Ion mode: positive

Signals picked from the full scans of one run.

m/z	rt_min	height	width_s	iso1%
558.484	17.75	4.0e1	3	-
725.657	17.75	2.7e1	5	-
527.420	17.75	2.2e1	5	-
396.326	17.75	1.9e1	4	-
759.757	17.75	1.6e1	4	-
250.181	17.75	1.3e1	5	-
537.513	17.76	4.7e1	7	-
546.491	17.76	4.6e1	4	-
553.538	17.77	6.0e1	7	-
656.611	17.77	5.7e1	4	-
597.504	17.77	3.9e1	5	-
357.262	17.77	3.6e1	7	-
561.508	17.77	5.7e1	3	-
675.634	17.77	5.6e1	4	-
641.577	17.77	5.6e1	3	-
512.506	17.77	4.4e1	3	-
507.469	17.77	3.4e1	10	-
515.423	17.77	2.9e1	3	-
567.557	17.78	5.9e1	4	-
684.630	17.78	5.4e1	8	-
549.505	17.79	6.4e1	13	-
697.629	17.79	4.4e1	3	-
671.621	17.80	6.3e1	3	-
627.647	17.81	3.0e1	5	-
183.965	17.82	4.8e1	4	-
126.963	17.83	3.8e1	7	-
363.791	17.83	2.9e1	4	-
360.809	17.83	2.9e1	3	-
130.008	17.84	2.0e1	4	-
108.966	17.85	2.2e1	3	-
300.893	17.86	4.6e1	2	-
158.000	17.86	3.7e1	3	-
110.520	17.86	3.4e1	4	-
211.892	17.86	1.3e1	3	-
253.905	17.88	6.3e1	4	-
370.831	17.88	3.7e1	5	-
342.815	17.88	3.2e1	4	-
214.892	17.88	3.1e1	4	-
356.816	17.88	2.5e1	5	-
525.695	17.88	1.6e1	5	-
283.903	17.88	2.5e1	3	-
139.469	17.88	1.6e1	3	-
174.956	17.89	5.6e1	2	-
133.928	17.89	4.8e1	3	-
293.852	17.89	4.5e1	5	-
212.880	17.89	3.3e1	5	-
429.739	17.89	2.7e1	4	-
343.812	17.89	1.6e1	3	-
173.967	17.89	1.4e1	2	-
199.979	17.90	4.3e1	7	-
272.889	17.90	2.7e1	6	-
436.704	17.90	1.7e1	4	-
158.004	17.92	3.2e1	8	-
294.859	17.92	2.8e1	3	-
140.994	17.92	2.3e1	6	-
185.984	17.92	2.1e1	2	-
214.889	17.92	2.0e1	4	-
102.014	17.93	1.1e1	10	-
122.965	17.94	1.6e1	5	-
262.859	17.94	4.1e1	8	-
109.020	17.94	1.9e1	9	-
146.979	17.94	1.8e1	4	-
153.953	17.94	1.6e1	5	-
375.800	17.94	1.5e1	4	-
156.972	17.95	5.7e1	8	-
512.824	17.95	4.2e1	6	-
137.987	17.95	3.3e1	8	-
144.981	17.95	2.4e1	4	-
176.978	17.95	1.9e1	5	-
566.716	17.95	1.2e1	4	-
217.858	17.96	2.4e1	8	-
185.988	17.96	1.6e1	4	-
275.889	17.97	6.1e1	14	-
299.903	17.97	3.7e1	6	-
183.980	17.97	2.4e1	7	-
151.952	17.97	1.8e1	9	-
206.431	17.97	1.4e1	4	-
597.637	17.97	1.3e1	6	-
410.785	17.97	1.3e1	5	-
156.969	17.98	4.4e1	5	-
110.519	17.98	4.1e1	9	-
131.931	17.98	2.7e1	5	-
213.890	17.98	2.6e1	4	-
288.896	17.98	1.6e1	7	-
180.988	17.98	1.5e1	6	-
304.891	17.99	5.6e1	6	-
199.986	17.99	2.3e1	3	-
525.707	17.99	1.8e1	4	-
117.937	17.99	3.0e1	18	-
238.367	17.99	1.8e1	2	-
264.877	17.99	1.3e1	4	-
100.010	17.99	1.2e1	8	-
112.958	18.00	6.2e1	18	-
259.884	18.00	4.2e1	4	-
169.980	18.00	4.2e1	4	-
145.933	18.01	4.6e1	5	-
406.789	18.01	2.3e1	4	-
167.978	18.01	8.6e0	3	-
149.956	18.02	3.4e1	4	-
129.955	18.02	2.0e1	3	-
230.890	18.02	1.8e1	3	-
117.962	18.02	1.6e1	10	-
248.864	18.02	1.3e1	4	-
136.463	18.03	2.1e1	8	-
597.646	18.03	1.9e1	8	-
380.789	18.03	1.0e1	3	-
169.977	18.04	5.3e1	7	-
111.518	18.04	1.5e1	6	-
131.972	18.05	2.5e1	9	-
525.717	18.05	2.0e1	4	-
523.744	18.05	1.1e1	2	-
512.824	18.06	3.1e1	7	-
276.895	18.06	2.9e1	4	-
138.994	18.06	2.3e1	5	-
140.996	18.06	1.3e1	9	-
303.890	18.09	4.9e1	3	-
140.966	18.09	2.2e1	3	-
100.508	18.09	1.9e1	9	-
184.985	18.09	1.8e1	5	-
131.930	18.10	1.1e1	11	-
124.959	18.10	1.0e1	6	-
263.869	18.10	4.6e1	8	-
435.710	18.10	1.2e1	5	-
509.720	18.11	3.3e1	7	-
262.855	18.11	2.2e1	3	-
481.717	18.11	1.7e1	5	-
100.012	18.11	1.1e1	4	-
273.897	18.11	9.1e0	3	-
134.476	18.11	8.5e0	3	-
318.788	18.12	3.6e1	3	-
554.708	18.12	1.4e1	6	-
409.787	18.12	1.4e1	3	-
103.957	18.12	9.1e0	5	-
406.790	18.14	2.1e1	8	-
288.900	18.14	1.5e1	3	-
581.657	18.14	1.2e1	4	-
248.870	18.14	1.2e1	6	-
303.882	18.15	3.7e1	3	-
597.631	18.15	1.9e1	4	-
218.870	18.15	1.8e1	6	-
361.796	18.15	1.8e1	14	-
131.967	18.16	1.6e1	6	-
270.895	18.16	1.2e1	5	-
242.886	18.16	8.9e0	4	-
185.983	18.17	1.8e1	10	-
238.380	18.17	1.0e1	7	-
126.969	18.18	1.4e1	6	-
124.961	18.18	1.0e1	4	-
115.964	18.19	3.8e1	6	-
217.859	18.19	2.4e1	8	-
285.892	18.20	2.1e1	12	-
156.962	18.20	1.8e1	6	-
525.714	18.20	9.1e0	7	-
263.866	18.21	5.1e1	11	-
318.796	18.21	2.9e1	3	-
100.508	18.21	1.9e1	11	-
157.995	18.21	1.4e1	5	-
139.025	18.21	7.1e0	3	-
243.876	18.21	7.1e0	4	-
131.973	18.23	1.6e1	4	-
244.866	18.24	2.3e1	10	-
262.859	18.24	1.9e1	11	-
140.994	18.24	1.3e1	8	-
139.962	18.25	5.8e1	4	-
131.935	18.25	9.7e0	6	-
193.926	18.26	1.4e1	10	-
235.869	18.26	1.4e1	9	-
115.968	18.27	3.7e1	6	-
338.842	18.27	8.2e0	3	-
183.974	18.27	9.1e0	4	-
364.784	18.27	7.4e0	4	-
131.927	18.28	7.9e0	5	-
145.932	18.29	5.0e1	13	-
131.971	18.29	1.5e1	7	-
143.960	18.32	4.6e1	32	-
137.969	18.32	1.4e1	4	-
158.001	18.32	1.2e1	5	-
102.093	18.32	9.1e0	3	-
305.898	18.32	1.9e1	4	-
338.848	18.36	8.1e0	7	-
139.966	18.37	5.2e1	21	-
112.017	18.37	1.1e1	3	-
125.965	18.37	8.1e0	10	-
201.001	18.37	8.1e0	6	-
103.954	18.37	7.1e0	5	-
303.883	18.38	2.3e1	3	-
100.932	18.38	1.9e1	9	-
112.955	18.38	1.7e1	3	-
100.507	18.41	8.1e0	8	-
186.958	18.42	4.3e1	8	-
112.959	18.43	2.0e1	3	-
304.890	18.43	1.3e1	9	-
408.785	18.43	2.7e1	6	-
139.022	18.43	1.1e1	3	-
102.094	18.43	8.1e0	6	-
512.835	18.44	1.1e1	3	-
275.890	18.44	1.1e1	5	-
263.869	18.46	3.1e1	11	-
258.884	18.47	5.8e1	7	26
217.861	18.49	1.2e1	7	-
